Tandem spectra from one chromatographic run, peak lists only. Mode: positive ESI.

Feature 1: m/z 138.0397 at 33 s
56.9651 46
67.0546 2
84.9597 100
97.9912 5
102.9703 13
103.0239 4
115.0240 14
128.9508 4
133.0345 43

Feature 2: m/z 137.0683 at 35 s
62.9820 54
72.9374 6
88.9973 8
96.9218 9
104.9924 100
137.0686 77

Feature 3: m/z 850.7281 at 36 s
80.9478 14
90.9766 6
96.9217 41
98.9189 18
112.8957 100
114.8930 45
122.9246 7
206.8936 6
216.9226 25
218.9196 13
226.9514 6
232.8968 10
248.8708 7
266.8489 9

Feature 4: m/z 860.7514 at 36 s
80.9480 5
96.9218 23
98.9192 9
112.8957 100
114.8932 43
116.8910 5
224.8657 2
232.8960 2
256.8198 4
286.7707 4
288.7690 8
290.7657 2
304.7428 4
306.7410 2

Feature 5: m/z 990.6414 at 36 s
80.9478 3
96.9217 38
98.9188 12
112.8957 100
114.8932 48
254.8223 2
256.8189 3
258.8189 2
270.7973 7
272.7947 7
274.7907 2
288.7682 4
302.7469 3
639.1829 2

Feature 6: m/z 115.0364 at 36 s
54.0475 5
58.0656 12
65.0582 5
82.0516 6
87.0917 13
87.9976 7
115.0365 100

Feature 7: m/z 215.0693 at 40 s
58.0654 1
125.0709 1
128.0706 1
153.1021 1
197.0918 2
215.0696 100

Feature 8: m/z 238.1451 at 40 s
90.9479 7
98.0600 8
107.9507 6
133.9661 6
145.9660 15
149.9607 11
151.9767 13
163.9766 27
164.9846 22
166.0618 4
177.9923 100
192.0863 6
208.0029 7
220.1179 3

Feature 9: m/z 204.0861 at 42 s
70.0652 13
116.0706 10
126.0548 13
128.0706 11
138.0547 10
140.0705 22
142.0863 9
144.0654 73
144.1019 12
158.0812 100
158.1174 11
186.0752 16
186.1125 12
204.0838 55

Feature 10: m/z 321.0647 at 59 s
149.0122 6
154.9814 3
180.9978 3
199.0078 16
211.0077 16
228.0225 6
228.9766 30
229.0182 100
246.9791 35
247.0290 2

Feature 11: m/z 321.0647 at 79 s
149.0119 5
154.9821 5
172.9922 2
199.0080 16
209.0596 4
211.0078 18
228.0215 4
228.9678 23
229.0183 100
246.9787 35

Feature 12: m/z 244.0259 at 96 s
158.9806 5
164.9845 15
191.0002 3
202.9710 5
202.9996 16
214.9401 3
221.0105 100
226.0345 3

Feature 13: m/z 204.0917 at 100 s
81.0005 5
119.0358 4
145.0074 16
151.0182 4
163.0177 51
181.0285 24
186.1120 3
204.0920 100

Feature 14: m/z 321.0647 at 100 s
117.8724 2
149.0123 7
154.9814 2
172.9914 2
199.0080 11
211.0076 11
228.0228 3
228.9684 27
229.0184 100
246.9791 43

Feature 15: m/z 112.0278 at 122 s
56.9651 17
57.0338 3
70.9417 2
74.9754 2
75.0097 17
84.0150 100
90.0150 5
93.0202 83
99.0203 4

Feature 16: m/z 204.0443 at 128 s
81.0005 3
86.0601 3
121.9579 5
133.0079 4
140.0705 2
144.0656 3
144.1018 3
145.0075 32
151.0181 8
162.0316 2
163.0179 100
168.0656 3
181.0286 44
186.1125 5

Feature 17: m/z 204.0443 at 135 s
81.0004 3
97.0075 2
98.0599 3
121.9578 6
133.0078 5
140.0706 3
144.0654 2
145.0076 36
151.0182 8
158.1174 5
162.0307 3
163.0179 100
181.0286 47
186.1127 4

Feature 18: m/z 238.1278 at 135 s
90.9476 8
107.9504 8
125.9610 8
129.0546 100
131.9505 5
133.9658 5
145.9661 8
149.9611 14
151.9766 16
163.9766 18
164.9846 7
177.9923 88
179.9712 5
208.0025 6

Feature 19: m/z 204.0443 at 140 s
81.0003 2
97.0075 3
101.0596 3
121.9580 6
126.0911 3
133.0073 4
144.1016 4
145.0076 35
151.0178 8
158.1179 7
162.0310 3
163.0180 100
181.0286 43
186.1132 3

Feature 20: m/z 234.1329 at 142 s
74.0599 21
112.0755 19
116.0707 11
130.0861 16
142.0862 12
148.9895 27
156.1019 75
164.9844 55
174.1124 73
188.0738 16
192.1228 34
192.9792 35
198.1125 15
216.1230 100

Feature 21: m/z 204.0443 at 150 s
81.0005 3
100.0391 3
121.9579 6
126.0913 5
133.0077 5
144.1021 9
145.0075 31
151.0182 8
163.0180 100
168.1383 5
176.0706 4
181.0286 44
186.1125 7
186.1486 10

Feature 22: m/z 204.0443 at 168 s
81.0005 2
97.0075 2
121.9578 10
133.0075 5
139.9818 3
145.0076 39
151.0183 10
163.0179 100
181.0286 47

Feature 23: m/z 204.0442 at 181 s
97.0076 2
121.9579 10
125.0024 2
133.0075 6
139.9683 2
139.9820 5
145.0075 36
151.0181 8
163.0180 100
181.0286 51
186.0339 3
204.0445 2

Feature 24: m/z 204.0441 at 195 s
97.0077 3
121.9577 13
125.0024 2
133.0076 4
139.9683 2
139.9819 4
145.0075 32
151.0182 8
162.0549 28
163.0179 100
163.0577 6
181.0285 42
186.0343 3

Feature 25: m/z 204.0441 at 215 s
121.9578 15
125.0022 2
133.0075 4
139.9684 2
139.9823 4
145.0075 32
151.0181 9
162.0310 2
163.0179 100
163.0381 16
181.0286 42
186.0344 3
204.0452 3

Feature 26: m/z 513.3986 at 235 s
228.1592 86
245.0690 14
263.0794 9
269.2219 95
415.1608 7
423.1216 55
424.1261 61
425.1267 7
441.1309 7
442.1353 9
459.1446 12
460.1458 12
495.3895 8
513.4003 100

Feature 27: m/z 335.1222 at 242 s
69.0700 87
81.0699 12
97.0647 18
107.0853 7
119.0854 7
125.0963 13
150.0550 100
166.0498 16
190.1231 11
202.1225 13
218.1173 47
228.1018 21
246.1124 41
317.1117 27

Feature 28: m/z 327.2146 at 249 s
57.0337 13
81.0700 18
93.0698 12
95.0854 18
107.0856 15
109.0646 13
123.0805 23
125.0963 21
145.1008 13
219.1377 30
237.1465 16
273.1848 43
291.1950 75
327.2129 100

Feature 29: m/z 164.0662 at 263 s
82.0137 18
100.0242 100
105.0335 7
115.0865 16
118.0348 33
121.9578 8
123.0401 15
123.9546 6
131.0014 4
141.0508 5
149.0121 7

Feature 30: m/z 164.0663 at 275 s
82.0137 19
100.0242 100
105.0336 7
115.0865 19
118.0348 33
121.9578 8
123.0401 15
123.9548 5
131.0014 4
132.0495 2
141.0506 6
149.0121 10

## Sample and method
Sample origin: Equus quagga boehmi
Instrument: Q Exactive
Method: LC-MS/MS, Q Exactive, DDA
Extract: 50% methanol
Material: feces
Dataset: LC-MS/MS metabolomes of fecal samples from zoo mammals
